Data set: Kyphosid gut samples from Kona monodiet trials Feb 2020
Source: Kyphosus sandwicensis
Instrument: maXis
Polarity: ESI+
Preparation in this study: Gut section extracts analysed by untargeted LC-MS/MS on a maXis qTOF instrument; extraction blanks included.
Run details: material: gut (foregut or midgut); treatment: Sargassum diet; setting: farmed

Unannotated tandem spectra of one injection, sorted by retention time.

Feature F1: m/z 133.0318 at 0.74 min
119.050;3 107.050;10 91.056;19 90.056;4 87.101;7 87.027;4 86.097;100 77.039;4

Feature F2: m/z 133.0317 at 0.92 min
110.073;9 107.049;7 92.026;5 91.055;29 87.028;15 86.097;100 85.011;5 83.061;9 77.039;5

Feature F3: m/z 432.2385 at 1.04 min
338.169;23 337.166;60 320.157;19 319.154;100 302.129;11 301.143;40 224.081;25 217.077;8 206.072;19 189.044;9 188.060;28 188.024;12 187.106;9 174.039;11 170.047;18 153.021;6 152.056;42 137.045;30 132.101;8 120.081;7 110.072;8 86.098;18

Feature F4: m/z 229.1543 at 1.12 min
229.153;59 219.026;5 216.990;6 207.033;9 198.978;7 156.077;12 142.086;100 116.948;4 114.091;5 114.054;9 110.070;24 96.083;9 84.081;5

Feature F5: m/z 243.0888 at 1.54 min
221.106;5 176.081;6 127.049;100 123.045;15 120.083;8 110.070;5 110.024;24

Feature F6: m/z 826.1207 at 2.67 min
624.034;2 623.031;14 622.029;100 205.097;13 189.073;5 188.071;35 146.059;2

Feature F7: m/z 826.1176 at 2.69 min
623.031;16 622.029;100 205.096;12 189.072;4 188.070;34 146.060;2

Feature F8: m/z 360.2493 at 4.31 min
245.077;2 215.140;4 201.123;2 188.147;12 187.144;100 173.130;3 170.062;2 169.132;3 159.093;2 146.118;16 143.120;10 142.124;9 136.077;3 126.128;4 120.083;5 116.068;2 101.072;16 87.100;4 86.097;30 84.046;4

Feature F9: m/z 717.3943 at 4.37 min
717.390;19 490.245;11 489.246;41 471.237;15 462.252;13 461.252;60 443.245;10 387.201;10 376.164;17 348.168;15 302.148;23 286.140;13 245.162;13 230.158;12 229.154;100 229.117;11 201.123;13 188.071;16 159.091;16 136.075;12 120.083;23 86.097;12

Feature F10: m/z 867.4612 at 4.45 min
867.463;31 792.435;5 629.368;4 584.275;5 438.207;22 437.203;100 431.267;6 419.194;8 403.269;14 362.172;6 344.163;6 340.153;6 285.202;4 284.196;20 239.103;9 227.176;14 199.180;9 199.108;22 181.097;5 171.112;9 136.075;4 120.080;4

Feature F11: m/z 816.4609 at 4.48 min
816.462;53 612.372;17 555.349;15 499.331;16 498.328;33 489.245;25 480.317;18 470.338;19 418.207;35 400.266;24 399.260;100 385.243;24 381.251;18 329.225;15 328.223;85 319.141;18 263.139;17 262.118;18 215.140;68 205.097;17 187.144;27 185.129;15

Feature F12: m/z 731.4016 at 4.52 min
483.259;4 397.242;6 355.167;4 350.170;14 328.224;6 302.149;6 264.141;12 263.139;100 229.154;4 229.120;4 228.133;4 227.175;8 215.138;21 211.147;4 187.143;20 185.093;8 183.149;5 173.129;4 157.100;7 136.076;4 120.079;10 86.097;18

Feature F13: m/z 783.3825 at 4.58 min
783.381;35 580.296;23 579.289;55 560.308;25 551.297;48 534.271;20 481.225;19 480.225;69 453.233;24 452.231;71 435.203;33 432.223;35 404.229;16 387.203;42 334.160;21 333.156;100 305.160;62 304.165;20 262.118;49 219.148;25 205.098;25 120.081;45

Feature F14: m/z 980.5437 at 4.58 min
980.543;43 584.274;8 545.351;6 544.348;17 517.360;6 516.355;14 439.211;6 438.206;26 437.203;100 432.269;5 431.266;18 403.271;7 397.281;7 344.161;5 329.223;8 318.181;12 284.197;5 239.103;11 227.175;10 199.181;5 199.107;15 171.113;6

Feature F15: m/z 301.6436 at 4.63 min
275.134;21 262.123;5 261.120;25 247.102;11 233.087;18 219.075;7 204.134;4 184.072;100 166.065;7 162.093;6 155.010;6 125.000;68 122.980;8 110.068;5 105.113;5 104.968;21 104.107;35 102.952;12 98.985;13 86.097;33 84.084;4 81.072;5

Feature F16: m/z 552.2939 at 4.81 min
552.292;37 535.287;3 534.282;9 516.275;2 333.061;2 277.181;3 258.111;3 185.077;7 184.073;100 178.015;5 125.000;3 105.110;2 104.107;27 86.097;5

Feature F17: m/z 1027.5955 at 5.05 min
530.301;9 529.302;30 528.299;94 512.291;9 511.293;30 510.289;100 493.280;3 492.278;9 465.286;5 464.284;18 355.264;3 156.032;36

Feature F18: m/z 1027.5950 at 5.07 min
530.300;8 529.302;26 528.299;89 512.290;9 511.292;32 510.289;100 493.281;3 492.278;9 465.286;5 464.283;16 355.263;3 337.252;2 156.033;42

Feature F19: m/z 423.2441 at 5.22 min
423.245;100 421.277;5 421.223;3 420.273;12 405.233;2 403.267;3 402.264;10 349.207;3 331.196;5 184.074;2 122.978;6 104.969;3 83.086;1

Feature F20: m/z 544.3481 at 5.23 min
544.349;100 542.252;35 514.329;2 513.328;10 512.322;28 447.241;2 411.287;1 391.215;1 277.180;2 249.184;1 237.156;1 236.149;11 231.178;1 218.140;1 184.076;1 165.092;1 162.112;1 144.101;2 137.059;4 100.113;2 86.098;1

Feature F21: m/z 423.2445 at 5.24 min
423.244;100 421.279;19 421.228;43 420.275;47 404.274;3 403.269;14 402.263;34 348.194;4 347.192;32 331.197;5 184.072;10 147.115;3 122.978;6 104.969;13

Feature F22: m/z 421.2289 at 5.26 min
421.230;100 403.269;3 402.264;14 349.203;2 348.196;18 347.192;89 122.978;8 121.971;4 104.968;13 95.085;3

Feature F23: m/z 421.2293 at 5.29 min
421.229;99 402.263;6 348.194;20 347.192;100 134.978;3 122.978;8 109.101;3 104.968;15 95.086;3 81.071;2

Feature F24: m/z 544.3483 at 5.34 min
544.348;100 516.270;1 514.324;1 513.327;10 512.322;28 495.296;2 494.295;6 391.222;2 339.268;2 321.254;1 277.179;4 249.183;1 236.149;5 231.174;1 203.179;1 178.014;2 156.032;4 147.116;2 144.103;2 137.059;6 111.044;1 100.113;1

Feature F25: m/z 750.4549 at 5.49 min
522.286;3 482.293;6 467.286;2 466.286;9 465.286;31 464.283;100 393.227;3 354.172;2 340.268;2 339.269;10 321.257;3 314.147;3 302.142;2 215.179;6 208.063;6 201.163;6 149.132;2 126.022;4

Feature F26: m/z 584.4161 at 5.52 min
584.417;62 568.411;7 567.410;38 566.405;100 331.266;5 303.268;3 297.125;4 236.149;5 184.073;2 144.100;3

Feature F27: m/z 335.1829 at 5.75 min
335.180;100 333.199;8 193.082;5 191.067;5 185.132;6 175.150;8 171.116;5 169.103;8 157.100;7 155.087;5 149.100;5 145.101;9 143.086;8 133.101;6 131.087;13 129.069;18 123.083;5 121.068;5 119.085;11 117.072;12 93.070;8 91.055;7

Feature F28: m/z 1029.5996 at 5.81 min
949.643;2 870.688;3 869.685;4 517.305;3 516.307;10 515.303;33 499.293;3 498.296;11 497.293;33 436.350;8 435.347;29 419.342;4 418.340;29 417.336;100 400.330;4 399.326;15 381.316;3

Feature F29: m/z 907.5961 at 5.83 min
516.307;6 515.303;17 498.297;7 497.293;24 436.350;6 435.346;19 419.343;4 418.339;30 417.336;100 400.330;6 399.326;22 381.316;5

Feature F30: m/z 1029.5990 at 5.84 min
949.643;2 870.690;3 869.687;4 517.305;3 516.307;10 515.303;34 499.293;3 498.296;11 497.293;34 436.351;8 435.347;28 419.343;5 418.340;29 417.337;100 400.330;5 399.326;17 381.315;3

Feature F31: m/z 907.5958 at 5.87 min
516.307;5 515.303;14 499.296;2 498.296;7 497.293;18 436.351;5 435.347;17 419.343;4 418.340;28 417.337;100 400.330;7 399.326;24 381.316;6

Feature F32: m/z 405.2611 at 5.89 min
405.261;100 403.244;43 147.114;6 130.086;11 129.102;13 84.082;12

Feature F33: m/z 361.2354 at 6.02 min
361.234;100 343.225;13 262.191;4

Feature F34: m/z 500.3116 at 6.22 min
498.379;100 497.369;2 402.344;6 401.341;16 236.149;11 215.179;3 201.163;3 162.112;3 144.102;3 135.116;2 121.101;2 100.113;3

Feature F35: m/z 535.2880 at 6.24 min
535.287;100 460.347;1 459.344;11 441.333;8 435.310;1 423.324;1 401.340;2 373.234;1 303.229;2 236.150;1 185.043;1

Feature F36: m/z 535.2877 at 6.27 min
535.288;100 460.350;1 459.345;5 457.329;1 441.334;5 435.309;1 401.341;1 373.234;1 303.232;2 236.148;1

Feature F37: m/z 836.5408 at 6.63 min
520.328;4 519.324;27 518.321;100 461.254;2 460.251;13 459.248;55 104.107;21

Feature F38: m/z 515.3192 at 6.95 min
515.319;100 512.295;2 460.250;3 459.245;9 401.342;6 341.292;2 340.290;5 329.296;2 328.293;14 327.290;41 313.274;5 188.072;4 184.075;3 173.023;2 159.089;2 155.010;12 146.982;3 137.132;2 104.108;4 98.985;6 88.040;2

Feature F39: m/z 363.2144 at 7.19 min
363.213;100 361.246;13 149.021;4 135.118;3 132.103;4 104.969;8

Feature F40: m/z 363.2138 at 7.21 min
363.214;100 361.251;19 105.068;5

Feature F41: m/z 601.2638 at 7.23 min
601.263;100 546.354;1 529.217;1 487.281;1 363.212;1 345.025;1 340.298;1 286.189;1 270.987;6 262.054;1 198.969;1 184.071;1

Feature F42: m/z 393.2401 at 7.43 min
185.130;4 176.144;5 171.117;4 161.132;5 157.014;4 156.014;5 155.011;100 133.103;7 132.104;4 123.116;6 119.086;7 116.995;3 109.102;7 107.086;4 105.071;6 98.985;55 95.087;15 93.071;4 91.053;4 86.097;20 85.102;9 81.071;5

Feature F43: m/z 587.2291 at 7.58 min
587.228;100 545.249;9 544.242;6 543.237;13 529.225;6 528.211;4 527.208;12 513.227;9 512.219;4 511.214;15 500.223;4 499.209;3 487.210;4 485.234;6 484.223;9 483.216;13 482.212;6 481.200;3 457.241;2 456.227;2 455.226;6 339.292;2

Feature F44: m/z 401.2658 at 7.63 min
401.266;100 399.306;6 353.359;5 159.116;7 120.082;5

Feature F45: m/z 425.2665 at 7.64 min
425.265;12 167.089;6 166.086;40 149.131;2 149.061;3 131.087;3 131.049;5 121.085;8 120.081;100 103.055;5 79.054;2

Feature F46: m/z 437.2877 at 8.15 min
437.286;100 435.330;37 434.326;62 416.311;7 392.285;4 339.288;12 320.260;13 319.250;9 302.249;4 291.215;3 290.213;9 264.197;9 222.150;4 206.188;4 177.146;4 176.143;15 149.121;5 148.110;6 134.100;5

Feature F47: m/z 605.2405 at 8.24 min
605.239;100 603.224;69 546.223;18 545.223;13 544.213;12 531.208;8 530.227;13 529.225;65 528.211;35 527.209;48 520.213;14 502.230;20 501.229;61 500.220;58 499.210;51 498.204;34 485.229;14 485.191;8 484.231;8 483.215;7 469.230;14 381.300;9

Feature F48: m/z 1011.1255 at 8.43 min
683.419;11 682.417;46 681.413;100 527.313;2

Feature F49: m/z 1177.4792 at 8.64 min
591.251;8 590.248;39 589.244;100 588.232;12 587.229;27

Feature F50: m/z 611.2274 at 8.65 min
611.226;100 609.343;6 609.272;8 609.213;55 567.238;5 539.251;6 537.228;6 536.205;4 535.211;22 534.206;4 533.195;12 327.226;3

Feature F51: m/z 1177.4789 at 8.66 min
591.252;8 590.248;39 589.245;100 588.233;22 587.230;43

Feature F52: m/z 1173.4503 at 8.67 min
591.251;5 590.248;33 589.244;100 588.232;33 587.229;90

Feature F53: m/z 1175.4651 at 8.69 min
591.251;7 590.248;37 589.245;100 588.233;27 587.230;68

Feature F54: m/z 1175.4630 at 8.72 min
591.251;7 590.248;38 589.244;100 588.232;29 587.229;70

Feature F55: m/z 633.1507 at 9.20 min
633.152;100 357.070;6 356.067;3 355.069;7 225.044;3 127.041;4

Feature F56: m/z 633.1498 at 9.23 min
633.151;100 357.065;9 356.072;4 355.070;3 287.009;5 225.062;4 223.062;3 127.036;3

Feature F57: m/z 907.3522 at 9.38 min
907.349;100 887.375;1 768.293;1 515.202;1 283.018;1

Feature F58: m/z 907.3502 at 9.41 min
907.350;100 886.353;1 737.618;1 736.606;2 305.980;2 284.816;1 283.020;1

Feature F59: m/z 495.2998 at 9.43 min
495.301;100 493.226;9 184.073;45 104.108;6

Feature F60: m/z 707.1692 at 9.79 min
707.167;100 446.353;3 431.083;4 361.029;5 357.065;11 356.077;3 184.072;6

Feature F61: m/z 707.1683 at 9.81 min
707.168;100 357.067;8 356.071;3 355.068;3 343.012;2 313.272;3 301.057;3 299.064;2 283.046;3 225.045;3 224.064;3 184.073;6

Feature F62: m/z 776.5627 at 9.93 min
776.565;100 774.536;2 773.520;5 492.477;2 474.468;4 389.307;2 348.290;2 347.099;2 284.000;7 266.991;2 184.072;10

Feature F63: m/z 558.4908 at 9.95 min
283.284;7 282.279;18 265.271;27 264.267;100 252.267;6 197.047;5 196.109;6
